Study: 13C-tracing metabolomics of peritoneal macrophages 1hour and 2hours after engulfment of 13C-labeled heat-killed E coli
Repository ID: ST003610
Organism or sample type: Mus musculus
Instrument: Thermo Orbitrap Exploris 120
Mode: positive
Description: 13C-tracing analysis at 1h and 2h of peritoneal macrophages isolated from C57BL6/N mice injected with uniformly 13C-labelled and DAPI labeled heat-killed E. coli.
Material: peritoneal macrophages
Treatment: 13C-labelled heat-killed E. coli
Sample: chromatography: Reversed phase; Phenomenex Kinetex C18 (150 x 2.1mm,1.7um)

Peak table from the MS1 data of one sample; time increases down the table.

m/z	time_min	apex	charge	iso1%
570.281	2.12	6.5e4	-	-
528.308	2.12	6.0e4	-	-
255.195	2.12	5.4e4	-	-
352.291	2.12	9.5e5	-	-
398.340	2.12	3.5e5	2	64
530.324	2.12	3.1e5	1	34
295.190	2.12	2.6e5	-	-
330.337	2.12	1.7e5	-	-
527.367	2.12	1.7e5	2	76
119.086	2.12	1.3e5	-	-
135.081	2.12	7.9e4	-	-
884.544	2.12	5.5e4	-	-
385.274	2.12	5.4e4	-	-
90.008	2.12	5.3e4	-	-
505.353	2.13	3.2e5	2	55
507.831	2.13	1.2e5	2	40
542.323	2.13	1.2e5	-	-
723.516	2.13	1.1e5	-	-
327.271	2.13	7.0e4	-	-
792.549	2.13	6.3e4	-	-
451.361	2.13	5.7e4	-	-
165.164	2.13	5.5e4	-	-
483.340	2.13	5.0e5	2	47
253.264	2.13	2.5e5	1	19
545.286	2.13	2.1e5	1	30
378.212	2.13	6.7e4	-	-
552.307	2.13	6.2e4	-	-
397.333	2.13	6.0e4	-	-
201.185	2.14	2.8e5	-	-
463.805	2.14	2.5e5	2	58
485.818	2.14	1.6e5	2	69
444.369	2.14	1.0e5	-	-
183.174	2.14	9.1e4	-	-
358.332	2.14	7.8e4	-	-
502.499	2.14	5.3e4	-	-
705.582	2.14	8.2e5	-	-
439.314	2.14	6.6e5	2	61
461.327	2.14	6.4e5	2	50
768.555	2.14	2.6e5	-	-
413.288	2.14	2.4e5	1	28
